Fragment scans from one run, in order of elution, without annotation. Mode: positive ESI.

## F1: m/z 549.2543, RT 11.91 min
549.255 100
521.259 6
493.260 5
522.266 5
490.241 4
462.240 3
495.281 3
478.254 2
426.289 2
477.263 2

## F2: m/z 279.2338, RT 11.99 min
149.025 100
133.101 40
161.131 37
147.122 23
121.028 23
151.116 22
139.115 21
150.027 19
149.136 18
137.105 16

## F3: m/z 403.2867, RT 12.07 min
403.285 100
337.223 10
317.222 10
319.202 10
204.060 9
253.133 9
194.806 9
224.111 9
255.065 8
368.070 8

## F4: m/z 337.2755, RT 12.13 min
337.275 100
185.008 17
191.014 13
140.984 12
152.080 12
211.067 11
125.061 11
318.214 11
128.064 11
157.018 11

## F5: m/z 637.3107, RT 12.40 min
581.245 100
525.183 49
393.090 44
337.028 42
582.249 30
637.310 30
335.259 13
583.249 12
147.118 12
526.190 11

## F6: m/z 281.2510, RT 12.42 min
134.097 100
149.023 74
211.139 32
210.133 22
149.063 19
93.074 18
179.007 16
223.115 15
95.092 15
182.102 15

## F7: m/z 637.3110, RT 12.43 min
581.247 100
393.092 60
337.026 41
525.185 41
582.252 35
637.309 33
327.234 20
394.092 15
335.260 15
526.186 14

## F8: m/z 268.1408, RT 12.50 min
238.129 100
209.110 42
202.101 39
216.099 36
210.116 26
195.094 22
217.124 17
197.112 15
189.095 14
201.090 14

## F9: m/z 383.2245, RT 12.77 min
383.226 100
338.344 31
95.084 22
100.072 17
171.000 16
97.070 16
191.009 16
184.978 14
285.298 14
186.056 14

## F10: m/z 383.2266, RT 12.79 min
383.225 100
176.983 12
215.033 10
177.168 7
303.310 7
327.165 6
338.347 6
359.682 5
188.013 5
126.141 5

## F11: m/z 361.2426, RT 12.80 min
143.019 100
144.023 16
145.017 14
133.027 12
175.040 12
64.972 12
105.004 12
359.294 11
198.073 11
131.000 10

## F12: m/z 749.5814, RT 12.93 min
357.283 100
358.286 31
133.099 15
261.190 14
359.289 14
175.150 14
215.183 13
339.270 12
201.168 12
713.556 12

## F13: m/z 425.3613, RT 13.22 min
425.364 100
165.087 37
174.992 19
213.997 15
369.286 15
282.314 14
155.048 13
139.007 13
185.016 13
159.114 13

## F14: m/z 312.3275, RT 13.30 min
312.329 100
310.314 19
135.120 17
256.070 13
202.897 9
296.297 9
229.056 8
203.101 8
116.103 8
216.125 8

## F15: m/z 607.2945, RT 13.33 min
607.294 100
309.120 35
547.275 33
548.279 15
117.093 12
321.127 12
461.233 12
310.127 9
323.137 8
277.128 8

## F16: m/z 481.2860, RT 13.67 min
481.286 100
154.092 11
339.924 10
359.207 10
448.298 10
225.141 10
246.163 10
145.109 10
413.347 10
124.124 9

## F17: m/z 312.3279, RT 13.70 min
312.329 100
271.267 21
256.080 20
227.075 16
168.103 15
272.062 14
310.334 14
251.068 14
171.989 14
256.272 13

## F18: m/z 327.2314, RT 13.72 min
327.230 100
284.293 13
325.209 13
156.982 10
189.115 10
309.270 9
117.070 9
165.076 9
281.717 9
126.056 8

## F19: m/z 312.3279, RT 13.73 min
312.327 100
271.264 10
169.066 8
271.086 6
169.868 6
208.941 6
169.118 6
279.805 6
256.250 6
183.125 6

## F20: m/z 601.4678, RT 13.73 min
601.466 100
599.430 8
599.469 8
166.094 7
310.159 7
137.131 6
217.084 6
315.206 6
144.074 6
291.190 6

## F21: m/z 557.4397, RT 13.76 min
557.441 100
228.034 6
230.113 6
540.711 5
426.417 5
151.086 5
263.237 5
190.992 5
512.803 5
184.897 4

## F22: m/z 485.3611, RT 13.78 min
485.366 100
483.350 60
339.059 16
109.066 15
425.191 14
131.087 13
317.129 13
259.202 12
256.100 12
257.209 11

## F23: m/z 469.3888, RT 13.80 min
469.389 100
287.179 5
367.337 3
374.211 3
467.556 2
159.114 2
251.238 2
247.062 2
421.268 2
298.144 2

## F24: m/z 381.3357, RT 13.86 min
381.336 100
255.182 13
345.291 13
263.066 13
210.178 12
303.297 12
343.226 12
256.107 11
306.229 11
105.070 11

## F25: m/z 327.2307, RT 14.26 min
327.231 100
325.224 15
301.106 10
192.870 9
233.900 8
122.995 8
269.113 7
325.175 7
161.070 7
269.230 7

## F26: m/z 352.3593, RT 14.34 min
352.360 100
243.134 11
284.295 10
249.112 9
287.943 9
131.084 8
209.085 8
199.129 8
110.113 8
333.160 7

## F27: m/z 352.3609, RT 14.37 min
352.361 100
177.128 16
139.035 14
284.302 14
286.030 14
277.221 13
211.084 13
277.148 10
186.115 10
158.065 10

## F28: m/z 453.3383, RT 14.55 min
187.039 100
453.339 43
188.040 22
430.924 9
205.045 8
317.221 7
145.069 7
159.114 7
405.300 7
410.427 7

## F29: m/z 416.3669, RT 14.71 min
151.076 100
416.368 32
191.109 29
152.082 23
150.069 20
123.080 8
137.056 8
139.081 7
245.181 6
164.085 5

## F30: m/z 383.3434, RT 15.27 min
383.346 100
187.124 56
368.321 23
188.129 18
186.116 12
369.328 9
200.135 8
199.126 6
172.098 5
154.927 5

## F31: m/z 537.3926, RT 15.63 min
264.268 100
282.277 32
265.273 29
535.328 20
537.396 16
252.271 11
236.238 10
520.520 10
253.268 10
96.083 9

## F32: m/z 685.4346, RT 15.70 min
685.439 100
527.366 7
678.624 7
527.832 5
380.243 5
683.417 5
674.472 4
642.332 4
678.261 4
671.960 4

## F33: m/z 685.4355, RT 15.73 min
685.436 100
642.760 10
417.234 9
458.432 9
683.458 9
530.039 8
683.515 8
558.247 8
355.107 8
496.295 8

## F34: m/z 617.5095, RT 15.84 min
617.509 100
321.242 64
322.248 24
100.000 10
323.249 9
525.622 8
331.010 8
335.273 8
320.331 8
367.289 7

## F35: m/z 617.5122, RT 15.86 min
321.238 100
617.511 81
322.244 18
215.925 5
615.844 4
134.091 4
525.468 4
615.513 4
613.641 4
188.221 4

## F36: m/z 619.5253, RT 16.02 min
619.524 100
323.257 21
324.254 19
455.987 10
475.803 8
540.009 7
591.991 7
323.337 6
319.243 6
142.938 6

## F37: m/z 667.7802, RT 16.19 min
667.786 100
409.270 22
166.093 13
226.953 12
437.323 12
526.328 11
447.317 10
554.869 10
621.430 10
653.308 10

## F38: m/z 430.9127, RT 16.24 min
158.963 100
226.954 49
90.977 13
429.331 11
161.135 7
167.999 7
227.774 7
244.178 6
229.018 6
428.728 6

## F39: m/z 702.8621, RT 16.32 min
226.952 100
158.964 25
362.926 13
227.953 8
430.911 7
294.942 5
498.899 4
216.918 3
296.952 3
336.934 3

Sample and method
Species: Homo sapiens
Acquired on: maXis
Study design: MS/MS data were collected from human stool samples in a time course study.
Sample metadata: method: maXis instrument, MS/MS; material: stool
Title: Human Stool Study from Human Stool
Repository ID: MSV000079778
